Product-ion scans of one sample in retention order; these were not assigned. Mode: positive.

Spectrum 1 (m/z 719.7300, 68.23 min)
184.169(0.04)
525.768(0.06)
578.706(0.23)
593.723(0.03)
645.870(0.05)
647.989(0.03)
659.905(0.09)
660.877(0.04)
661.877(0.16)
662.820(1.00)
663.805(0.58)
672.968(0.03)
683.992(0.08)
687.894(0.05)
692.066(0.03)
700.934(0.39)
701.924(0.77)
702.927(0.12)

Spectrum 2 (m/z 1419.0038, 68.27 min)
792.108(0.35)
793.179(0.35)
794.935(0.29)
817.124(0.39)
865.272(0.37)
867.193(0.50)
966.849(0.34)
1195.880(0.30)
1236.400(0.46)
1275.222(0.43)
1333.458(1.00)
1358.569(0.50)
1361.161(0.31)
1362.840(0.33)
1373.653(0.35)
1400.567(0.83)
1401.586(0.85)
1403.070(0.44)

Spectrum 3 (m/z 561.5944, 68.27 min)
361.659(0.03)
407.674(0.12)
417.692(0.04)
421.665(0.12)
435.734(0.15)
449.657(0.12)
459.845(0.04)
463.726(0.13)
477.794(0.13)
487.725(0.04)
491.784(0.09)
505.751(0.16)
515.791(0.06)
525.817(0.08)
529.685(0.04)
542.843(0.13)
543.787(1.00)
544.771(0.05)

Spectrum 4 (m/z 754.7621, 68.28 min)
364.392(0.14)
365.387(0.08)
392.447(0.07)
629.812(0.05)
643.756(0.05)
655.036(0.05)
672.985(0.04)
695.996(0.07)
696.825(0.06)
697.963(0.12)
698.840(0.25)
699.796(0.75)
709.931(0.05)
719.959(0.06)
728.003(0.04)
736.950(0.13)
737.960(1.00)
738.911(0.08)

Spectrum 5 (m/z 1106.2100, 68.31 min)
296.331(0.03)
552.606(0.55)
553.609(1.00)
554.613(0.51)

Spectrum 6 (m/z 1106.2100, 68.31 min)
552.789(0.52)
553.783(1.00)
554.760(0.51)

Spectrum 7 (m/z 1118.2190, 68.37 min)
296.330(0.05)
297.331(0.03)
300.325(0.05)
552.607(0.93)
553.610(0.92)
566.622(0.94)
567.626(1.00)

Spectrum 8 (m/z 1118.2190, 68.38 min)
552.820(0.89)
553.793(0.85)
554.757(0.04)
566.220(0.03)
566.840(1.00)
567.814(1.00)

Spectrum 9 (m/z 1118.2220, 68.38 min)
296.330(0.26)
300.325(0.11)
310.346(0.07)
534.596(0.04)
548.612(0.06)
552.607(0.98)
566.623(1.00)

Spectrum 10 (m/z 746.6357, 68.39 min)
184.156(0.23)
552.845(0.98)
605.736(0.62)
607.917(0.05)
646.990(0.06)
687.004(0.09)
687.959(0.04)
688.916(0.04)
689.895(0.04)
690.873(0.06)
700.972(0.04)
710.937(0.06)
714.984(0.05)
728.006(0.25)
729.006(1.00)
729.887(0.08)

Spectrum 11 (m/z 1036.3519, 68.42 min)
449.525(0.15)
475.555(0.18)
476.560(0.17)
541.752(0.17)
561.829(0.17)
587.759(0.23)
629.695(0.24)
740.863(0.16)
797.334(0.16)
869.157(0.14)
925.223(0.25)
926.093(0.17)
963.266(0.18)
980.340(0.18)
1001.213(0.25)
1019.261(1.00)
1020.171(0.85)
1021.082(0.17)

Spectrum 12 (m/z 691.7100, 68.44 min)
203.236(0.04)
271.301(0.06)
505.751(0.07)
550.698(0.04)
631.835(0.07)
633.883(0.04)
634.886(0.07)
635.775(0.10)
645.043(0.07)
649.961(0.08)
654.978(0.04)
655.875(0.10)
659.873(0.04)
662.979(0.05)
663.882(0.06)
672.930(0.42)
673.916(1.00)
674.974(0.20)

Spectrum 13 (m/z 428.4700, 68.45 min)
338.377(0.07)
339.380(0.34)
340.384(0.51)
341.394(0.06)
342.400(0.04)
356.387(0.02)
357.391(0.24)
358.394(0.41)
384.444(0.02)
428.472(1.00)

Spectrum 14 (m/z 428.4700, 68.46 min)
83.075(0.16)
100.100(0.24)
101.128(0.24)
157.181(0.24)
283.712(0.42)
296.784(0.13)
313.160(0.14)
323.680(0.11)
343.327(0.13)
359.292(1.00)
398.367(0.12)
410.392(0.36)

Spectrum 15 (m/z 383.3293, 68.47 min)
137.093(0.45)
159.150(0.34)
165.068(0.23)
173.188(0.36)
177.207(0.25)
199.225(0.22)
225.273(0.27)
299.245(0.36)
327.081(1.00)
327.793(0.22)
340.722(0.20)
364.710(0.39)
366.386(0.72)

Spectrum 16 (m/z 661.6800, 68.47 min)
603.881(0.06)
604.808(0.05)
605.757(0.24)
619.821(0.04)
625.874(0.19)
629.925(0.04)
642.929(0.09)
643.888(1.00)
644.900(0.07)

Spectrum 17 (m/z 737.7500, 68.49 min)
499.607(0.03)
555.736(0.04)
583.714(0.03)
606.948(0.14)
611.608(0.06)
625.732(0.05)
674.933(0.09)
677.821(0.06)
679.944(0.12)
681.129(0.04)
681.752(1.00)
682.699(0.04)
691.984(0.05)
701.971(0.07)
702.960(0.20)
719.097(0.10)
719.965(0.51)
720.818(0.18)

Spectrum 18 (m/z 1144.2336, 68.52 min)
487.668(0.05)
529.593(0.06)
531.655(0.05)
540.638(0.06)
541.668(0.09)
542.635(0.05)
552.830(0.27)
557.550(0.29)
558.680(0.07)
566.895(0.62)
578.869(1.00)
579.772(0.06)
583.762(0.09)
585.783(0.18)
592.969(0.48)
903.875(0.05)
1084.399(0.12)
1126.501(0.18)

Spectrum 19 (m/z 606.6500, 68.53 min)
547.768(0.08)
548.767(0.21)
556.754(0.08)
563.853(0.07)
564.786(0.09)
576.865(0.07)
587.822(0.25)
588.834(1.00)
589.777(0.19)

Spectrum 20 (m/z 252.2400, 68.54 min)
138.144(1.00)
155.108(0.26)
166.117(0.06)
181.001(0.36)

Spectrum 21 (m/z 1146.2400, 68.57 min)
487.537(0.12)
542.561(0.07)
552.909(0.49)
558.699(0.06)
559.682(0.09)
561.661(0.14)
566.867(0.24)
567.883(0.10)
578.942(0.08)
579.897(0.06)
580.873(0.28)
585.683(0.13)
592.949(0.06)
594.844(1.00)
608.906(0.13)
1086.353(0.06)
1114.296(0.45)
1128.314(0.14)

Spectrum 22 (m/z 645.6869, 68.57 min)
463.813(0.04)
477.690(0.04)
491.707(0.03)
505.847(0.04)
519.759(0.08)
529.808(0.03)
533.804(0.04)
547.853(0.05)
561.808(0.05)
571.867(0.04)
585.597(0.04)
587.846(0.13)
589.825(0.05)
603.931(0.07)
609.877(0.09)
626.965(0.11)
627.898(1.00)
628.887(0.08)

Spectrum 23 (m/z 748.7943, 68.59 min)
184.125(0.09)
553.835(0.04)
554.856(0.12)
607.044(0.04)
607.805(0.09)
689.028(0.04)
690.911(0.30)
692.932(0.04)
704.047(0.04)
705.858(0.06)
713.024(0.07)
730.011(0.13)
730.980(1.00)
731.910(0.32)

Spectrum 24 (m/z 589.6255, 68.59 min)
137.149(0.06)
165.206(0.04)
421.678(0.06)
449.655(0.05)
463.751(0.08)
477.798(0.04)
491.820(0.05)
505.748(0.07)
519.778(0.05)
531.819(0.04)
533.709(0.05)
553.782(0.07)
557.762(0.03)
559.876(0.06)
560.908(0.05)
570.925(0.10)
571.819(1.00)
572.735(0.11)

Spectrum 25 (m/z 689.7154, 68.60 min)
549.745(0.06)
576.744(0.03)
629.854(0.03)
630.841(0.05)
631.961(0.04)
632.893(0.05)
633.862(0.10)
634.849(0.20)
645.870(0.04)
648.964(0.08)
653.978(0.05)
654.968(0.15)
659.011(0.03)
662.885(0.04)
671.883(0.24)
672.889(1.00)
673.847(0.23)

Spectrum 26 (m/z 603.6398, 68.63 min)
135.148(0.04)
179.165(0.04)
265.333(0.43)
321.359(0.10)
393.477(0.05)
421.655(0.04)
435.685(0.04)
477.716(0.05)
519.767(0.05)
529.631(0.08)
543.748(0.04)
545.721(0.33)
547.841(0.05)
561.699(0.10)
567.819(0.07)
584.881(0.11)
585.806(1.00)
586.800(0.12)

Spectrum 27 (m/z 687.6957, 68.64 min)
477.690(0.05)
554.876(0.08)
555.865(0.14)
561.830(0.04)
571.904(0.06)
585.867(0.06)
603.853(0.05)
613.970(0.05)
627.885(0.18)
628.888(0.05)
629.910(0.18)
631.836(0.09)
645.993(0.05)
652.027(0.12)
656.017(0.05)
668.951(0.20)
669.957(1.00)
671.019(0.05)

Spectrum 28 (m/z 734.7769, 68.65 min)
95.085(0.04)
109.101(0.04)
123.117(0.04)
125.000(0.05)
184.073(1.00)
185.077(0.05)
716.764(0.03)
734.768(0.17)

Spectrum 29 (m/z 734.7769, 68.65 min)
184.176(0.30)
449.661(0.06)
450.702(0.05)
477.714(0.04)
674.081(0.04)
674.978(0.07)
675.953(0.05)
676.952(0.15)
677.883(0.15)
678.880(0.12)
688.970(0.05)
690.031(0.05)
699.092(0.08)
700.077(0.12)
706.023(0.05)
715.992(0.37)
717.003(1.00)
717.957(0.58)

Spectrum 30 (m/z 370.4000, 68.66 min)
135.148(0.16)
195.239(0.62)
207.115(0.20)
215.228(0.17)
219.261(0.10)
309.775(0.12)
311.258(0.52)
328.383(0.25)
329.182(1.00)
340.667(0.16)
343.333(0.16)

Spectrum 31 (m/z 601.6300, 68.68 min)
137.122(0.05)
149.192(0.03)
177.190(0.05)
191.217(0.06)
265.303(0.05)
319.379(0.03)
321.393(0.04)
339.402(0.03)
349.423(0.05)
475.743(0.05)
503.748(0.03)
517.715(0.03)
527.718(0.05)
543.663(0.07)
545.771(0.05)
582.912(0.09)
583.823(1.00)
584.786(0.11)

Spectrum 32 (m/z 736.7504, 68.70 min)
453.686(0.08)
480.730(0.14)
551.865(0.06)
595.059(0.07)
610.809(0.06)
646.027(0.05)
673.900(0.43)
674.964(0.06)
677.042(0.12)
678.977(0.12)
680.955(0.14)
683.875(0.12)
701.007(0.22)
701.917(0.39)
702.952(0.07)
718.064(0.15)
719.008(1.00)
719.972(0.51)

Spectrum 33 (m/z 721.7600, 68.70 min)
184.137(0.09)
220.267(0.05)
469.473(0.08)
511.519(0.05)
567.755(0.06)
595.671(0.19)
651.885(0.06)
661.879(0.11)
662.915(0.21)
663.915(0.16)
664.839(0.13)
665.847(0.16)
679.720(0.09)
685.959(0.10)
686.938(0.09)
702.941(0.57)
703.940(1.00)
704.944(0.37)

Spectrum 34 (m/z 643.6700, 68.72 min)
419.684(0.03)
502.674(0.04)
503.766(0.07)
517.804(0.04)
525.872(0.04)
526.827(0.07)
531.719(0.06)
545.846(0.06)
559.849(0.04)
569.898(0.04)
585.825(0.11)
587.858(0.07)
606.906(0.04)
607.833(0.09)
615.855(0.04)
624.917(0.21)
625.890(1.00)
626.824(0.07)

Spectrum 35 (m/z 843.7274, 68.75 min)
184.108(0.38)
545.667(0.08)
546.687(0.14)
547.671(0.13)
548.672(0.25)
571.668(0.10)
572.737(0.21)
573.682(0.12)
574.675(0.22)
600.697(0.08)
658.812(0.28)
784.071(0.10)
787.996(0.10)
808.242(0.13)
808.976(0.07)
825.126(0.17)
826.120(1.00)
826.963(0.81)

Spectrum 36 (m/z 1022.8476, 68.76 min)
408.429(0.10)
436.524(0.44)
464.532(0.70)
541.690(0.06)
559.697(0.97)
587.026(0.05)
587.781(1.00)
615.787(0.28)
658.812(0.06)
684.821(0.32)
686.833(0.12)
712.770(0.40)
740.790(0.16)
756.837(0.24)
768.881(0.05)
782.971(0.09)
1004.396(0.09)
1005.214(0.33)

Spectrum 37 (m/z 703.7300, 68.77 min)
184.111(0.07)
187.215(0.04)
364.439(0.12)
365.446(0.11)
533.759(0.03)
629.894(0.03)
643.904(0.07)
644.978(0.04)
645.911(0.05)
647.860(0.06)
661.918(0.05)
666.953(0.03)
667.960(0.11)
671.953(0.03)
684.979(0.26)
685.968(1.00)
686.948(0.09)

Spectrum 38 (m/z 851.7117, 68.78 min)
550.805(0.05)
551.818(0.05)
552.917(0.04)
577.833(0.07)
739.970(0.08)
778.003(0.11)
792.098(0.07)
792.956(0.09)
793.996(0.13)
795.231(0.08)
795.932(0.93)
796.775(0.04)
806.174(0.04)
816.310(0.06)
817.244(0.04)
833.106(0.29)
834.133(1.00)
834.984(0.09)

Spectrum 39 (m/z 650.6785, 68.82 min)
324.399(0.05)
478.753(0.06)
534.893(0.04)
592.894(0.05)
594.803(0.04)
615.889(0.06)
621.017(0.03)
631.930(0.06)
632.968(1.00)
633.964(0.11)

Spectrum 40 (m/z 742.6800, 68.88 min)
467.536(0.30)
470.662(0.05)
495.604(0.28)
496.607(1.00)
523.663(0.15)
524.671(0.64)
525.664(0.89)
551.681(0.05)
552.681(0.24)
553.708(0.38)
601.734(0.26)
683.963(0.14)
684.923(0.08)
685.847(0.06)
686.905(0.10)
723.950(0.47)
724.943(0.78)
725.939(0.06)

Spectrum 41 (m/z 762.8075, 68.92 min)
184.073(1.00)
185.077(0.18)
186.077(0.07)
762.814(0.34)

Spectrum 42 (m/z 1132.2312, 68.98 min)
552.606(0.19)
553.609(0.05)
566.622(1.00)
579.624(0.06)
580.636(0.20)

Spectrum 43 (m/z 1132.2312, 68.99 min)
552.856(0.20)
553.839(0.05)
554.813(0.03)
566.848(1.00)
567.580(0.06)
578.851(0.03)
579.884(0.06)
580.869(0.21)

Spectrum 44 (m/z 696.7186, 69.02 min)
191.189(0.22)
352.689(0.10)
468.683(0.10)
578.860(0.26)
579.807(0.53)
609.003(0.12)
631.960(0.17)
636.808(0.10)
638.789(0.14)
639.886(0.11)
640.808(0.13)
643.967(0.13)
646.013(0.08)
647.851(0.11)
661.937(0.26)
677.874(0.21)
678.930(1.00)
679.832(0.27)

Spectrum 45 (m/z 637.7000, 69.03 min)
544.891(0.05)
576.837(0.04)
577.864(0.04)
581.631(0.09)
590.995(0.05)
591.892(0.72)
602.897(0.06)
607.997(0.04)
609.995(0.06)
618.938(0.29)
619.894(1.00)
620.989(0.25)

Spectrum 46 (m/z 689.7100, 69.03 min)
191.221(0.04)
464.659(0.04)
506.797(0.04)
520.788(0.04)
562.861(0.04)
563.822(0.03)
576.851(0.12)
604.873(0.04)
629.952(0.05)
631.945(0.09)
632.883(0.08)
633.829(0.10)
643.972(0.03)
652.979(0.04)
653.945(0.19)
670.977(0.39)
671.972(1.00)
673.001(0.05)

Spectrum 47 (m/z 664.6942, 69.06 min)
552.569(0.06)
590.861(0.05)
606.903(0.13)
607.687(0.10)
608.620(0.60)
611.991(0.10)
618.916(0.11)
628.947(0.08)
629.883(1.00)
634.915(0.06)
646.033(0.04)
646.942(0.66)
647.869(0.43)

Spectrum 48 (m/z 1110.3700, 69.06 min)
500.678(0.29)
526.693(0.45)
535.014(0.35)
550.713(0.56)
695.940(0.25)
749.017(0.30)
801.090(0.40)
828.967(0.41)
939.260(0.28)
971.449(0.26)
1047.384(0.48)
1053.570(0.39)
1054.516(0.39)
1055.453(0.30)
1065.339(0.28)
1079.383(0.28)
1093.386(1.00)
1094.437(0.30)

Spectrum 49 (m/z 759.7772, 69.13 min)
184.152(0.10)
281.172(0.03)
503.551(0.05)
531.722(0.05)
642.888(0.05)
685.961(0.04)
700.072(0.04)
701.975(0.05)
702.927(0.05)
703.891(0.25)
713.972(0.20)
723.983(0.10)
727.971(0.05)
741.099(0.11)
742.001(1.00)
742.914(0.06)

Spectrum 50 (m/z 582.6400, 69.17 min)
324.666(0.08)
325.685(0.09)
352.717(0.05)
353.706(0.07)
564.032(1.00)
564.933(0.06)

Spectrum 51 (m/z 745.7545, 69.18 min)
604.813(0.22)
686.017(0.07)
688.052(0.08)
689.922(1.00)
690.944(0.04)
700.008(0.03)
704.013(0.03)
710.110(0.08)
714.112(0.04)
727.085(0.12)
728.024(0.81)
729.074(0.05)

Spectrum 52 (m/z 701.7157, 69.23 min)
309.380(0.06)
323.396(0.05)
519.623(0.06)
533.704(0.06)
547.745(0.05)
561.791(0.06)
575.779(0.06)
583.929(0.06)
613.762(0.06)
617.865(0.05)
631.931(0.05)
641.878(0.06)
643.905(0.08)
645.837(0.08)
665.907(0.10)
683.017(0.13)
683.927(1.00)
684.884(0.05)

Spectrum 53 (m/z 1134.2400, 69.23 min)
296.330(0.07)
297.334(0.04)
552.606(0.48)
553.610(0.96)
554.613(0.47)
580.638(0.47)
581.641(1.00)
582.644(0.49)

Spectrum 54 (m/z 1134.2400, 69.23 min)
552.849(0.49)
553.831(0.89)
554.815(0.44)
580.899(0.48)
581.865(1.00)
582.852(0.54)

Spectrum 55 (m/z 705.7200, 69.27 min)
184.172(0.08)
243.177(0.10)
579.608(0.05)
592.764(0.03)
645.833(0.06)
647.862(0.04)
648.898(0.06)
649.853(0.08)
662.950(0.04)
664.018(0.03)
668.874(0.05)
669.988(0.15)
670.978(0.07)
675.985(0.03)
677.954(0.05)
686.938(0.29)
687.934(1.00)
688.987(0.42)

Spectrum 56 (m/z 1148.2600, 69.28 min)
245.800(0.05)
292.345(0.05)
328.353(0.05)
332.195(0.05)
451.880(0.05)
566.623(0.49)
567.625(0.95)
568.629(0.43)
580.638(0.41)
581.641(1.00)
582.644(0.37)
603.077(0.05)
678.238(0.05)
690.442(0.05)
745.080(0.06)
1019.859(0.05)
1020.880(0.05)
1094.005(0.05)

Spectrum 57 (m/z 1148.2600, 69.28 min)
566.864(0.53)
567.864(0.97)
568.848(0.49)
580.877(0.49)
581.868(1.00)
582.864(0.55)

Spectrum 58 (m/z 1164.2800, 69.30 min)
580.638(0.16)
581.641(0.62)
582.644(1.00)
583.648(0.66)
584.651(0.15)

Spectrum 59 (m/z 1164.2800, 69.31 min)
580.843(0.16)
581.885(0.62)
582.846(1.00)
583.829(0.66)
584.814(0.16)

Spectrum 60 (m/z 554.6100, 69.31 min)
296.331(0.35)
297.334(0.45)
298.337(0.04)
300.326(0.04)
301.329(0.05)
535.600(0.25)
536.603(0.06)
554.614(1.00)

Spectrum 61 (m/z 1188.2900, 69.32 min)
268.300(0.04)
296.330(0.14)
300.325(0.14)
324.362(0.10)
328.358(0.05)
352.393(0.14)
356.387(0.03)
562.629(0.06)
580.638(0.97)
581.639(0.17)
582.644(0.06)
590.659(0.05)
606.655(0.08)
607.656(0.19)
608.667(1.00)

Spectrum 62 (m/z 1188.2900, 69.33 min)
580.822(0.70)
581.795(0.13)
582.839(0.05)
606.827(0.05)
607.872(0.15)
608.851(1.00)
609.557(0.05)

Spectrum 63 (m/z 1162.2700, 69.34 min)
580.638(0.50)
581.641(1.00)
582.644(0.49)

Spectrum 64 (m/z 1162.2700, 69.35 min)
580.940(0.54)
581.904(1.00)
582.881(0.50)

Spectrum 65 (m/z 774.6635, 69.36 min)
580.875(1.00)
589.810(0.04)
716.979(0.03)
755.996(0.15)
757.005(0.28)
757.960(0.04)

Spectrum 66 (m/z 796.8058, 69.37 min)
684.805(0.09)
739.941(0.10)
740.887(1.00)
778.932(0.09)

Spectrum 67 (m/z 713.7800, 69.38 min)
132.138(0.21)
133.141(0.06)
580.637(0.08)
581.641(0.54)
582.644(1.00)

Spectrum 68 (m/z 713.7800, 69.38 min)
580.935(0.17)
581.932(1.00)
582.876(0.51)
583.598(0.03)
695.995(0.03)

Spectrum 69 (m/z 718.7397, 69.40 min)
577.749(0.16)
663.055(0.09)
682.942(0.03)
683.963(0.10)
687.046(0.04)
700.067(0.07)
701.000(0.30)
701.974(1.00)

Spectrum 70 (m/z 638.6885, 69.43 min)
95.085(0.64)
109.101(0.45)
123.117(0.85)
163.148(0.46)
177.029(0.43)
201.128(0.55)
234.841(0.41)
296.336(0.43)
298.309(1.00)
299.316(0.48)
326.304(0.43)
329.362(0.64)
352.392(0.73)
353.393(0.51)
357.389(0.74)
522.888(0.41)
548.620(0.42)
591.663(0.44)

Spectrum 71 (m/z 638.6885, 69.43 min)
300.775(0.11)
353.715(0.08)
354.668(0.07)
356.666(0.14)
359.663(0.06)
423.685(0.06)
551.944(0.15)
569.805(0.08)
575.941(0.19)
579.939(0.09)
581.817(0.07)
582.860(0.09)
583.798(0.21)
593.916(0.06)
604.962(0.08)
621.296(0.25)
621.910(1.00)
622.753(0.48)

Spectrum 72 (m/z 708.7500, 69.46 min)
203.224(0.07)
204.248(0.04)
581.927(0.04)
623.937(0.15)
625.000(0.05)
645.964(0.04)
647.886(0.16)
648.931(0.06)
653.701(1.00)
656.009(0.08)
662.911(0.13)
663.900(0.06)
672.912(0.10)
673.907(0.49)
674.913(0.07)
689.992(0.19)
690.972(0.48)
691.934(0.44)

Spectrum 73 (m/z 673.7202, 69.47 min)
151.174(0.04)
519.780(0.04)
533.861(0.04)
547.811(0.03)
560.945(0.04)
561.850(0.03)
589.919(0.04)
615.826(0.05)
617.849(0.03)
637.969(0.05)
654.932(0.08)
655.948(1.00)
656.810(0.07)

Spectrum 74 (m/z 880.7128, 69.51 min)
525.732(0.06)
579.668(0.05)
580.903(0.05)
581.901(0.06)
597.754(0.13)
599.729(0.37)
600.726(0.29)
611.759(0.09)
673.821(0.06)
797.071(0.08)
824.002(0.09)
825.059(0.20)
835.269(0.08)
836.157(0.08)
845.858(0.27)
862.014(0.45)
863.093(1.00)
863.998(0.26)

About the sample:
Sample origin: Homo sapiens
Mass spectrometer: LTQ Orbitrap Velos
Preparation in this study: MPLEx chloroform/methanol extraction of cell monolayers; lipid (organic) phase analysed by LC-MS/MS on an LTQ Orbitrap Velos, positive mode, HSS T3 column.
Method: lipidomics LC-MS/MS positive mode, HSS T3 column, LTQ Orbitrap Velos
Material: primary human airway epithelial cells
Time: 0 h
Treatment: mock infection
Dataset: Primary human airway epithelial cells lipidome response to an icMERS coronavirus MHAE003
